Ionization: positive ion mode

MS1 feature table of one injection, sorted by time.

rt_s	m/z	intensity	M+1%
1064	641.574	2.8e1	-
1064	385.292	2.4e1	-
1064	478.426	2.0e1	-
1064	393.293	1.4e1	-
1064	565.540	4.9e1	-
1064	633.598	4.4e1	-
1064	313.231	3.0e1	-
1064	559.499	2.7e1	-
1064	569.568	2.3e1	-
1064	661.493	2.1e1	-
1065	615.539	3.9e1	-
1065	519.442	2.9e1	-
1065	521.478	2.9e1	-
1065	480.453	1.4e1	-
1065	524.507	4.7e1	-
1065	575.521	4.3e1	-
1065	357.261	3.1e1	-
1065	539.533	3.0e1	-
1065	520.475	2.9e1	-
1065	136.020	2.1e1	-
1065	407.342	1.3e1	-
1066	553.547	4.5e1	-
1066	644.593	4.4e1	-
1066	625.530	2.0e1	-
1066	688.660	4.7e1	-
1066	638.658	4.5e1	-
1066	591.554	4.4e1	-
1066	621.593	4.3e1	-
1066	573.502	3.6e1	-
1066	547.486	3.5e1	-
1066	692.690	3.3e1	-
1066	413.269	3.0e1	-
1067	676.652	4.9e1	-
1067	548.515	4.1e1	-
1067	716.690	3.7e1	-
1068	654.617	2.2e1	-
1070	201.977	5.0e1	-
1070	108.964	3.5e1	-
1071	139.467	2.2e1	-
1071	109.019	1.3e1	-
1071	130.012	2.6e1	-
1072	354.831	3.1e1	-
1073	126.970	3.5e1	-
1073	167.984	1.3e1	-
1073	403.805	1.3e1	-
1073	293.858	2.8e1	-
1073	212.886	2.7e1	-
1073	124.956	1.4e1	-
1073	346.793	1.1e1	-
1073	325.830	1.1e1	-
1073	139.922	1.1e1	-
1073	349.784	8.4e0	-
1074	133.931	4.1e1	-
1074	370.835	4.8e1	-
1074	187.953	1.3e1	-
1075	115.964	3.5e1	-
1075	273.885	2.4e1	-
1075	125.965	1.4e1	-
1076	156.969	4.3e1	-
1076	153.005	2.0e1	-
1076	361.801	7.1e0	-
1076	110.519	3.8e1	-
1076	100.511	2.3e1	-
1076	163.993	2.1e1	-
1077	525.720	1.7e1	-
1077	143.962	3.5e1	-
1077	127.966	2.0e1	-
1077	125.471	1.3e1	-
1077	376.797	1.1e1	-
1078	127.454	1.4e1	-
1078	407.794	1.0e1	-
1078	148.469	1.0e1	-
1078	102.505	7.1e0	-
1078	144.987	3.4e1	-
1078	420.778	2.1e1	-
1078	201.004	2.1e1	-
1078	301.892	1.9e1	-
1079	109.020	1.9e1	-
1079	148.970	9.3e0	-
1079	109.023	1.6e1	-
1079	272.899	1.2e1	-
1079	153.953	1.0e1	-
1079	116.976	8.1e0	-
1080	126.958	2.1e1	-
1080	127.459	1.4e1	-
1080	185.914	1.0e1	-
1080	156.972	4.9e1	-
1080	512.816	3.8e1	-
1080	262.858	3.7e1	-
1080	117.936	2.7e1	-
1080	113.014	8.1e0	-
1081	276.896	2.8e1	-
1081	136.458	1.5e1	-
1081	176.969	1.3e1	-
1081	122.966	8.6e0	-
1081	184.984	2.4e1	-
1081	130.011	1.2e1	-
1081	570.710	8.1e0	-
1082	480.715	2.7e1	-
1082	217.863	1.5e1	-
1082	597.636	1.4e1	-
1082	102.014	1.2e1	-
1082	155.983	1.2e1	-
1082	125.469	8.1e0	-
1082	714.568	6.9e0	-
1083	134.475	8.1e0	-
1083	358.815	8.1e0	-
1084	143.961	3.8e1	-
1084	285.891	2.6e1	-
1084	525.703	1.6e1	-
1084	218.870	1.6e1	-
1084	180.991	1.5e1	-
1084	238.373	1.4e1	-
1084	131.923	1.3e1	-
1084	464.719	7.1e0	-
1084	254.850	6.1e0	-
1084	141.842	5.1e0	-
1084	260.871	3.3e1	-
1084	603.629	7.1e0	-
1085	194.921	6.1e0	-
1085	115.967	4.9e1	-
1085	304.895	3.3e1	-
1085	582.633	6.1e0	-
1086	275.892	4.4e1	-
1086	244.867	2.4e1	-
1086	420.792	1.8e1	-
1086	271.895	1.3e1	-
1086	136.458	8.1e0	-
1086	112.017	2.6e1	-
1086	149.950	2.3e1	-
1086	117.962	1.7e1	-
1086	507.725	1.0e1	-
1086	471.791	6.5e0	-
1086	167.974	6.1e0	-
1088	263.869	4.2e1	-
1088	241.882	3.4e1	-
1088	247.867	2.8e1	-
1088	288.898	1.4e1	-
1088	293.851	1.1e1	-
1088	129.959	7.9e0	-
1088	642.644	6.1e0	-
1089	112.958	3.8e1	-
1089	208.937	8.1e0	-
1089	305.896	2.2e1	-
1089	110.965	1.0e1	-
1090	244.870	3.0e1	-
1090	260.882	1.7e1	-
1091	303.880	3.5e1	-
1091	276.896	2.8e1	-
1091	125.963	8.1e0	-
1092	171.993	1.7e1	-
1092	248.868	1.7e1	-
1092	235.874	1.6e1	-
1092	285.890	1.6e1	-
1092	137.978	1.2e1	-
1092	100.932	1.2e1	-
1092	108.969	1.2e1	-
1092	102.012	1.0e1	-
1092	131.932	8.3e0	-
1092	318.792	3.9e1	-
1092	241.887	2.7e1	-
1093	480.719	1.5e1	-
1093	111.519	7.1e0	-
1093	420.791	8.1e0	-
1093	151.952	8.1e0	-
1094	303.885	2.9e1	-
1094	112.018	2.1e1	-
1094	144.981	1.8e1	-
1094	581.625	6.1e0	-
1095	217.860	1.4e1	-
1095	102.016	9.1e0	-
1095	408.784	4.3e1	-
1095	158.006	1.4e1	-
1096	305.903	1.6e1	-
1096	291.866	1.3e1	-
1096	138.975	1.1e1	-
1096	108.962	9.0e0	-
1096	139.018	7.6e0	-
1096	153.947	7.1e0	-
1096	145.932	3.6e1	-
1096	149.953	1.1e1	-
1096	103.960	7.1e0	-
1096	101.963	6.1e0	-
1097	126.960	1.6e1	-
1097	100.509	1.9e1	-
1097	180.980	6.1e0	-
1098	412.768	8.1e0	-
1098	316.794	6.1e0	-
1098	140.998	1.2e1	-
1098	131.966	1.1e1	-
1099	140.961	1.6e1	-
1099	262.861	1.8e1	-
1100	155.973	1.0e1	-
1100	135.946	1.2e1	-
1101	100.511	1.4e1	-
1101	143.962	3.9e1	-
1101	235.875	1.4e1	-
1102	276.898	1.7e1	-
1103	129.958	7.1e0	-
1104	102.012	1.1e1	-
1104	242.886	8.1e0	-
1105	304.894	1.9e1	-
1105	125.976	7.6e0	-
1106	159.970	3.4e1	-
1106	111.973	3.1e1	-
1106	262.862	1.1e1	-
1106	100.507	1.0e1	-
1107	259.887	1.4e1	-
1108	101.960	8.1e0	-
1109	146.940	2.3e1	-
1109	112.957	1.8e1	-
1109	129.960	6.1e0	-
1109	186.958	4.3e1	-
1109	100.938	1.4e1	-
1109	131.927	7.1e0	-
1110	248.863	5.2e0	-
1111	115.966	2.4e1	-
1111	154.970	1.7e1	-
1111	114.969	2.7e1	-
1112	139.962	3.8e1	-
1112	159.966	2.6e1	-
1112	156.966	1.2e1	-
1112	107.955	1.1e1	-
1112	100.507	8.1e0	-
1112	135.943	2.0e1	-
1112	119.942	5.5e0	-
1113	363.781	1.7e1	-
1114	275.888	8.1e0	-
1115	246.861	4.4e1	-
1115	408.783	2.3e1	-
1115	114.964	2.3e1	-
1116	159.969	2.7e1	-
1116	100.932	2.2e1	-
1117	258.884	4.7e1	-
1117	513.795	6.7e0	-
1119	159.965	2.6e1	-
1119	107.951	2.0e1	-
1119	276.893	7.1e0	-
1120	101.968	8.1e0	-
1120	139.023	7.1e0	-
1120	258.890	3.3e1	-
1120	512.832	1.0e1	-
1121	142.961	3.6e1	-
1121	363.782	1.3e1	-
1122	301.886	5.1e0	-
1123	100.934	2.8e1	-
1123	143.961	4.3e1	-
1123	159.968	2.1e1	-
1123	116.942	7.1e0	-
1124	119.948	8.1e0	-
1124	101.961	6.1e0	-
1126	263.869	2.1e1	-
1126	111.973	1.0e1	-
1126	141.000	8.1e0	-
1126	114.965	1.3e1	-
1128	235.866	1.1e1	-
1128	126.956	7.1e0	-
1129	146.941	2.7e1	-
1129	158.004	8.1e0	-
1129	130.008	6.7e0	-
1130	101.966	8.6e0	-
1130	137.961	7.1e0	-
1130	186.958	3.1e1	-
1131	159.970	1.6e1	-
1131	195.911	1.0e1	-
1132	102.011	6.1e0	-
1133	112.956	8.1e0	-
1134	246.859	2.0e1	-
1135	142.962	2.4e1	-
1135	140.995	1.2e1	-
1135	137.964	7.5e0	-
1135	143.959	3.8e1	-
1136	135.946	3.5e1	-
1137	139.023	7.1e0	-
1138	263.861	1.5e1	-
1138	154.968	1.2e1	-
1138	146.942	3.0e1	-
1138	159.964	1.4e1	-
1138	408.794	1.1e1	-
1139	107.949	2.6e1	-
1139	101.970	7.7e0	-
1140	135.949	3.8e1	-
1142	111.031	8.1e0	-
1142	107.952	1.7e1	-
1142	115.945	6.1e0	-
1143	135.946	3.9e1	-
1143	186.958	2.9e1	-
1143	111.968	9.1e0	-
1144	258.882	2.1e1	-
1144	112.956	1.1e1	-
1144	408.786	1.0e1	-
1144	102.015	7.1e0	-
1144	156.966	7.1e0	-
1145	146.935	2.1e1	-
1145	136.949	1.0e1	-
1145	140.956	5.6e0	-
1145	143.960	3.3e1	-
1145	159.969	1.6e1	-
1145	217.857	1.1e1	-
1146	142.959	1.7e1	-
1147	139.966	1.6e1	-
1147	245.872	6.1e0	-
1148	101.965	6.1e0	-
1148	114.967	1.3e1	-
1148	157.998	8.1e0	-
1149	112.958	7.9e0	-
1151	107.949	2.3e1	-
1151	258.888	2.2e1	-
1151	106.994	8.1e0	-
1151	126.954	7.1e0	-
1151	154.963	6.1e0	-
1152	100.935	2.3e1	-
1153	146.935	2.1e1	-
1153	111.029	7.1e0	-
1154	146.939	2.5e1	-
1154	111.968	9.1e0	-
1154	246.862	1.5e1	-
1154	241.889	1.1e1	-
1154	303.884	5.1e0	-
1155	163.940	1.9e1	-
1155	145.933	4.9e1	-
1155	182.967	1.4e1	-
1156	107.952	2.4e1	-
1156	235.864	1.1e1	-
1156	128.951	4.2e1	-
1158	186.957	2.4e1	-
1158	142.963	1.9e1	-
1159	241.882	1.3e1	-
1159	142.959	1.5e1	-
1159	159.964	8.1e0	-
1160	195.913	1.4e1	-
1161	235.872	1.1e1	-
1161	112.956	1.0e1	-
1162	112.961	7.3e0	-
1163	156.968	6.1e0	-
1163	241.884	1.5e1	-
1164	133.945	6.1e0	-
1165	186.962	2.2e1	-
1165	102.012	8.1e0	-
1168	258.882	1.5e1	-
